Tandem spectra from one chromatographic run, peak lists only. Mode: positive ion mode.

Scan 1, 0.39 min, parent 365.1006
110.0738/95
113.9680/58
116.0745/58
117.0779/64
120.0834/100
142.1249/67
166.0828/65
199.0982/67
203.1140/56
216.9643/56
217.0405/97
232.1542/67
263.1603/70
264.0844/68
268.1814/62
321.1157/62
321.9971/62
344.1815/62

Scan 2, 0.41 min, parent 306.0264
122.9461/40
132.1021/42
135.0274/52
147.0775/50
161.0526/45
173.0937/45
175.0023/36
175.0724/100
176.9453/34
197.0115/38
201.1195/35
219.1310/79
220.1327/33
232.1893/41
258.8587/46
266.9347/39
278.3193/38
304.1018/37

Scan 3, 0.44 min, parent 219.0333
93.0582/26
112.9887/28
131.0020/31
132.1031/37
136.8372/26
142.9613/22
159.0889/18
166.0714/30
172.1369/26
173.1306/29
176.1099/23
176.9613/29
179.1067/31
181.0163/24
199.0142/27
201.0519/16
217.1028/100
217.1609/31

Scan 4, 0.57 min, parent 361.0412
180.0772/44
195.0752/29
202.1225/41
222.2190/61
230.0804/61
230.1104/88
233.1514/55
243.1345/76
250.0813/85
251.9857/44
283.1237/70
285.2708/47
315.0235/100
343.2147/38

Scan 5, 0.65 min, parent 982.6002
217.0317/32
345.3011/34
515.4948/31
526.4916/32
612.8708/23
635.9984/25
660.3876/32
731.3813/26
757.8093/27
775.8566/33
785.9164/23
911.0995/28
922.0169/100
922.1010/25
923.0500/25
923.5095/27
928.4873/27
943.9689/27

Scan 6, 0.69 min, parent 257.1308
96.0223/100
106.8656/9
166.9983/33
167.0806/25
174.9971/95
178.0880/52
195.9212/70
197.1040/62
223.1249/52
239.1422/59
255.1294/95

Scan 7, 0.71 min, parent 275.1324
143.0017/39
152.9495/39
159.9459/33
163.9776/44
177.9925/43
229.0705/44
233.9667/44
257.2444/56
273.2171/100

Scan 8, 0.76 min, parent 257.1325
90.0668/93
97.1096/100
125.9408/27
144.1439/63
149.1343/52
150.1373/34
163.0133/79
171.0368/73
177.1148/71
178.9309/54
199.9332/52
212.0070/63
212.9091/63
213.9266/84
221.0786/57
239.0443/66
251.9734/27
255.1206/59

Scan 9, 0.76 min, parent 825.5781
188.0768/67
301.8643/60
439.9751/100
544.7385/60
553.3743/98
565.8020/42
579.9481/55
597.2902/48
620.9971/70
661.8820/63
677.0656/63
685.8613/72
693.9317/53
711.8061/63
767.9285/52
778.5588/55
812.9973/65
823.0327/52

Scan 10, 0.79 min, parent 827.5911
250.9163/37
274.9236/36
299.9346/27
358.9041/25
363.8636/31
375.9116/27
427.9243/27
447.9165/27
482.7507/26
582.9136/27
583.9326/28
616.7593/26
662.9371/29
663.9007/33
685.4079/30
773.5416/36
825.9611/100
826.0430/37

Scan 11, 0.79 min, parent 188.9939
116.0638/19
117.0564/23
118.0657/100
126.1016/17
126.9567/17
127.0442/26
132.9658/23
133.1081/17
134.9558/21
141.9115/16
143.0718/40
144.9549/17
144.9789/16
146.0647/23
164.9091/19
167.9744/21
170.0597/19
174.9077/26

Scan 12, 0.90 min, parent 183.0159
85.0857/21
97.9696/23
113.9659/22
120.9529/26
123.0476/20
126.0189/27
141.0073/24
141.9604/94
143.9336/21
143.9599/27
144.0005/27
145.9317/22
165.0522/23
170.9743/23
180.9436/28
181.0453/21
181.0717/100
181.1739/30

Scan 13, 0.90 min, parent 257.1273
103.0756/100
112.9950/64
149.9763/91
165.9277/79
194.9976/89
195.9129/73
197.0845/54
205.0244/95
219.2096/80
220.9721/70
237.0817/80
237.2196/63
238.2106/21
239.1483/77
241.2548/86
254.0466/23
255.2597/75

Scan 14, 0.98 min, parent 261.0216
130.0857/76
132.1044/56
166.9212/47
178.9176/47
187.0249/65
194.1898/100
194.2120/19
198.1084/60
216.1383/68
223.0477/28
225.0434/49
244.2376/59
259.2463/76

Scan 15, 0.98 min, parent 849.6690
345.1718/46
499.0597/18
506.8878/42
515.8746/38
572.1295/31
573.9254/41
588.9783/28
618.0203/42
628.7574/47
651.6567/32
685.8404/56
701.9017/18
726.9752/41
758.7850/25
764.2437/33
807.9978/100
808.0456/27
808.9792/34

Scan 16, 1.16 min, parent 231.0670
125.0290/44
129.9586/42
141.0948/59
142.1272/58
144.9668/44
149.0954/40
149.1367/43
179.9678/44
183.1227/54
184.1160/48
185.1679/41
191.9693/46
201.1449/44
209.0560/46
211.1183/47
214.0138/49
228.9861/49
229.1211/100

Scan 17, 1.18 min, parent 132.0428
98.0984/85
113.9489/100
113.9671/79
130.1629/100

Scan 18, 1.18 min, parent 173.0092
85.0086/67
114.0892/52
125.0957/85
128.9917/66
133.9865/100
136.0468/21
140.9553/89
142.1296/49
148.0160/61
154.9742/72
156.0388/72
156.8103/52
171.0628/85

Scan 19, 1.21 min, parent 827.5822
248.9248/6
361.0486/32
407.1187/27
677.8844/21
683.8508/19
695.9879/17
700.8842/22
714.3778/7
714.4150/15
714.4629/7
716.8746/25
720.4115/23
721.1969/25
728.8218/13
774.0008/20
781.9159/17
825.9708/100

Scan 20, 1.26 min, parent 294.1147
87.0742/25
100.0773/33
135.0043/30
142.1256/84
160.1353/100
161.1082/27
161.1343/64
165.0547/21
183.9082/38
205.1726/29
231.1111/22
232.1741/24
247.2886/26
247.9493/28
274.2159/17
274.2443/22
289.7622/22
292.1826/28

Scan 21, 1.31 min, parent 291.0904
90.8997/21
102.0961/21
124.1118/20
132.9819/16
137.8470/22
142.1297/21
158.1240/26
160.1352/100
160.1650/9
196.9785/21
217.9387/21
226.9192/12
229.7729/16
235.0394/18
251.1055/23
269.1340/23
273.2184/39
274.2148/16

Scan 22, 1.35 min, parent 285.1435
95.0867/39
112.1274/42
128.1119/42
131.0043/34
132.9062/40
140.1086/45
157.9164/67
163.1506/45
181.0401/40
185.9759/52
193.9958/35
201.1902/56
209.1569/51
224.1041/42
239.0439/100
247.2512/39
248.2410/48
283.1242/42

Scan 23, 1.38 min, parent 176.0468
92.9047/40
96.9645/35
120.1097/51
128.9511/36
141.0972/30
149.0129/37
157.9993/38
158.1234/100
158.9684/33
174.0797/50
174.1085/27

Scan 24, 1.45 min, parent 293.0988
78.0126/12
102.0901/15
107.0489/14
112.0747/14
140.1109/16
142.1203/13
160.1343/100
161.1360/25
176.8872/15
177.9846/14
206.1059/12
207.9986/4
216.0685/10
252.0556/11
273.2224/32
286.3242/4

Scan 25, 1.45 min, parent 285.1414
129.0913/86
131.1091/100
135.1177/76
164.9858/78
168.9638/12
194.1677/57
213.0225/24
213.1822/96
215.1976/76
223.0924/73
223.2767/94
244.9474/69
244.9971/55
245.9314/31
249.1794/82
265.2631/69
265.2858/33
283.1811/82

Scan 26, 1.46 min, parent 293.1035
100.0534/26
140.1205/26
147.1241/28
153.1982/20
160.0642/28
160.1343/100
161.1413/27
162.0948/7
162.1379/37
167.1862/7
184.0027/25
198.0916/20
207.2101/11
243.8770/24
247.1134/14
257.9663/28
273.2171/14
290.9797/21

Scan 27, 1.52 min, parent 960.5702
237.9435/98
277.1387/61
456.4304/65
518.7939/85
565.9628/76
579.9287/70
588.0319/67
597.0468/50
722.2341/61
723.9786/76
740.9329/59
780.7867/56
847.7751/43
852.3878/100
873.7835/33
921.5331/52
957.9882/44
958.9432/46

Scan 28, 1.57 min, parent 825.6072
135.0066/81
194.1093/60
413.2691/74
453.3278/86
547.9525/84
561.9175/91
583.8314/70
645.8680/67
715.0056/53
715.8839/95
721.9720/58
731.8012/79
732.8244/84
736.0818/93
767.9062/100
809.7999/67
821.9966/93
822.9971/93

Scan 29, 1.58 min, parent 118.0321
91.0572/73
98.0630/83
99.0448/90
110.9818/92
113.9638/35
116.0166/100

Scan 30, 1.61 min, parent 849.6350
243.2558/61
464.4670/15
536.9312/76
559.8299/60
628.8373/34
683.8094/42
692.9465/61
695.9305/44
705.8826/44
729.7465/42
745.4957/97
761.0013/44
776.8550/18
793.8924/34
808.0033/100
808.9736/58
809.3132/82
847.9625/53

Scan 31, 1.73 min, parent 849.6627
355.1292/50
389.8594/36
498.7355/37
552.9440/51
563.9671/33
624.9462/56
666.8732/40
670.8413/32
676.5541/30
752.3635/32
755.9485/36
756.9830/26
758.8676/40
808.0023/100
809.0872/28
812.4020/39
813.0090/26
828.1553/28

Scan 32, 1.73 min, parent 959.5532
89.9168/9
194.8532/19
218.0974/38
223.0924/98
465.9867/91
495.1068/45
519.8828/28
566.9389/74
682.8630/55
753.0295/26
757.2841/62
786.2853/64
791.5115/74
839.7870/58
900.1501/9
952.3676/43
957.9684/100

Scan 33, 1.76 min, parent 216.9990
92.8606/24
117.0715/33
130.0630/36
144.0784/100
145.0844/32
154.9297/24
170.0986/31
186.9324/32
190.9424/23
192.1404/8
215.0517/32
215.0842/22

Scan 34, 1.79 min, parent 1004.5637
504.8335/14
540.9041/6
541.1911/14
615.8257/6
748.7485/11
788.6863/15
897.8077/6
921.9866/7
923.7035/6
928.7728/4
937.6058/3
943.9894/100
944.7916/4
944.9999/36
946.0076/9
946.4255/6

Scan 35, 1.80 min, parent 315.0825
144.1009/75
221.0343/100
253.1404/98
272.1590/25
313.2304/79

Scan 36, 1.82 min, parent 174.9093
115.0392/43
116.9510/45
128.1141/55
130.0381/36
131.0681/55
132.0084/35
133.0301/53
135.9471/38
141.0901/49
150.0178/55
152.0428/11
155.9470/56
158.0039/45
158.1165/18
158.1390/47
173.0811/100

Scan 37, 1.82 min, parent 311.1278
131.0043/56
182.9031/75
207.0325/28
225.0942/100
228.1289/89
253.0901/72
269.2744/47
271.2570/70
295.2009/59
309.1351/78

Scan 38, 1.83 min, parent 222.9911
141.9586/100
142.9758/65
150.8795/36
155.9793/43
161.0654/41
180.9839/60
182.9584/44
182.9841/49
188.0278/45
190.1078/40
190.9947/44
195.1172/37
200.9814/72
203.0660/52
205.0445/49
209.0303/47
212.9180/54
221.0890/56

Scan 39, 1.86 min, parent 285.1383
103.0798/45
125.0981/66
149.9643/55
153.1294/41
164.9859/27
173.1537/31
176.1945/40
185.1519/55
221.0345/59
223.0929/55
232.9908/48
244.2347/49
262.9929/48
265.2525/100
266.1618/40
283.0975/44
283.1486/74

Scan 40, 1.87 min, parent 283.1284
103.0798/80
133.0853/69
139.1469/67
176.9799/72
177.1706/54
187.9406/100
194.0021/82
218.0946/92
221.0783/67
229.2244/66
237.0973/77
245.2278/61
247.2388/72
249.2392/62
265.1466/66
266.2527/61
267.2733/67
281.1455/71

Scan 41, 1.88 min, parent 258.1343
106.8699/87
123.1162/100
131.1593/25
145.1228/83
149.1891/10
164.9501/94
186.9733/63
196.9534/52
199.1041/81
201.1902/71
219.0124/52
219.0330/83
220.0237/62
221.0344/81
225.1480/92

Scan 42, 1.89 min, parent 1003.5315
343.6541/11
418.4599/11
445.0994/12
483.0703/12
586.1375/10
601.8856/12
649.4745/13
728.8386/10
755.7071/11
836.8658/11
847.9316/12
882.3127/12
900.0397/12
922.0052/11
924.5993/17
943.9896/100
944.9947/24
982.9848/11

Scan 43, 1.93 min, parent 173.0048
113.0607/100
130.1311/95
130.1561/70
132.0061/53
138.9590/68
165.8355/8
171.0968/78

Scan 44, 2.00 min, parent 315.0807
119.0175/48
128.9241/43
131.0022/57
176.0889/44
216.1272/51
219.1363/46
220.9961/43
226.0180/46
235.0000/69
261.1631/57
271.8180/55
272.1823/52
285.2110/67
301.0976/51
313.0688/60
313.1593/52
313.1975/100
313.3259/52

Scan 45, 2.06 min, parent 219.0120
145.9848/25
153.0138/25
161.0630/32
171.0631/36
178.0273/34
180.1231/34
183.1079/32
200.9957/19
216.8241/15
217.1073/100
217.1406/5

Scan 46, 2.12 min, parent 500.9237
123.0439/47
203.0552/47
216.0953/69
246.1266/56
269.1021/51
270.9301/69
314.1301/47
317.2026/45
319.0981/62
332.1217/65
343.2530/51
351.0355/67
379.0888/47
400.1196/65
439.3630/68
440.1517/100
441.2881/59
447.2106/60

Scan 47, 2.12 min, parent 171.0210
126.0283/27
126.1333/36
127.9568/73
130.0089/44
130.1587/63
130.9705/77
133.0052/47
148.0190/44
151.0095/58
151.0486/61
154.1212/100
155.0763/86
169.0530/78
169.0858/44

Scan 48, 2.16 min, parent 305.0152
121.8459/27
122.0525/24
133.0422/29
137.0610/100
137.1080/20
138.0661/23
151.9330/33
169.0602/29
185.0832/27
190.1136/20
221.0856/28
223.0606/21
244.8922/22
252.1641/24
259.0617/42
274.1105/19
289.0663/19
295.1099/18

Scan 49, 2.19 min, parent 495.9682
137.0639/23
155.0693/22
156.0721/23
170.0633/27
185.0820/100
192.0836/24
199.0125/28
209.0717/20
219.9688/26
268.1244/24
281.1435/28
299.1098/22
369.1346/26
397.9582/19
401.9738/22
407.1654/22
429.0927/32
435.0700/23

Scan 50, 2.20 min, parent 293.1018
91.0540/21
109.1474/27
112.1153/26
136.0778/31
137.0825/22
140.1046/25
142.1205/100
156.1367/38
160.1329/44
164.9867/27
166.8374/21
179.0065/27
235.0621/29
254.1751/40
274.2194/43
279.9336/28
291.0934/35
291.2364/25

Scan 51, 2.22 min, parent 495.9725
136.0175/29
147.9589/37
153.0600/38
153.1055/39
156.9435/28
158.9969/32
174.0255/33
183.0064/33
184.9174/32
185.0835/100
243.0214/35
285.1686/30
296.1128/33
329.1111/38
357.9230/33
439.0140/39
465.1863/30
493.1763/47

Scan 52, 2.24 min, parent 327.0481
93.8571/30
107.0042/35
124.0482/27
133.0928/25
177.1158/24
181.0491/28
203.1749/37
223.0550/36
238.9959/24
259.0588/37
268.0690/45
278.9356/27
283.1860/25
285.2817/100
295.0966/24
299.1580/34
325.1616/27
325.2713/30

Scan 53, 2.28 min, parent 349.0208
139.1829/16
153.0551/29
154.0628/40
185.0827/100
208.9913/15
211.0765/17
234.0748/17
243.1333/20
244.0154/15
251.0966/17
254.0897/17
255.0581/15
255.9552/16
259.0658/16
294.1234/16
302.0565/15
317.0337/17
347.1921/16

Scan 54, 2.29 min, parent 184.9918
97.9709/33
100.0661/38
100.9539/39
110.0454/48
128.9407/46
137.9718/48
141.9578/100
142.0239/9
144.1711/15
144.9943/40
151.0785/47
153.0170/33
156.1518/46
159.9747/31
166.1084/38
167.9753/31
173.0714/39

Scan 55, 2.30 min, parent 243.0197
95.0524/58
112.9579/48
129.0696/51
132.1044/100
142.9861/45
148.1117/48
159.9672/51
160.9150/39
194.0499/35
197.0637/52
197.1312/47
198.1351/41
199.1813/69
199.9516/45
207.0398/54
216.0378/35
217.9550/43
225.2153/37

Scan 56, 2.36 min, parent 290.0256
116.0392/38
134.1169/35
139.0388/40
142.1263/49
157.0993/40
160.1328/100
173.1347/42
206.0284/33
215.0828/34
217.0778/34
221.1369/34
227.2061/48
229.0456/34
230.1360/38
231.0286/35
237.0717/38
253.2092/45
255.1478/43

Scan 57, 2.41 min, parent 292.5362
102.0910/38
123.0453/41
140.0415/31
158.1204/53
160.1351/100
163.9078/23
166.8457/28
169.1076/37
183.1524/30
185.9532/38
214.1382/26
225.1201/28
227.8364/28
242.1482/38
247.1314/33
272.0696/26
273.2188/33
274.2205/35

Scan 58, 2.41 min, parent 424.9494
140.0721/21
141.0252/23
160.1387/35
188.1386/20
232.1642/34
247.1189/20
270.8695/15
292.0867/25
321.1224/22
353.1026/25
357.0851/30
358.1651/30
366.2891/17
373.1345/26
422.2539/24
422.3562/18
423.2226/100
423.3030/35

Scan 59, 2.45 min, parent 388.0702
95.0876/59
97.0968/64
119.0870/76
120.0803/71
162.0812/53
207.1363/91
209.1531/56
209.2136/59
215.0859/53
225.1263/60
250.0590/75
252.1371/60
288.8682/60
308.2033/84
327.1920/52
371.2274/100
371.2619/52
373.1848/52

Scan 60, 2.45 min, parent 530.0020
192.9928/88
223.1510/68
237.9981/67
258.9831/77
259.1112/100
304.0842/63
324.3401/75
350.9671/75
410.9989/65
436.1268/93
439.1242/68
441.1323/100
443.1241/63
451.1361/83
497.1461/75
503.2346/74
520.7321/83
527.3604/70

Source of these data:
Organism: Homo sapiens
MS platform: maXis
Study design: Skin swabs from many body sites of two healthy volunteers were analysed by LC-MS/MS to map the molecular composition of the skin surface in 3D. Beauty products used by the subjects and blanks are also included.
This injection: clinical group: healthy; material: skin swab; extract: ethanol-water (1:1); method: electrospray ionization (positive), C18 reverse phase, maXis Impact
Study: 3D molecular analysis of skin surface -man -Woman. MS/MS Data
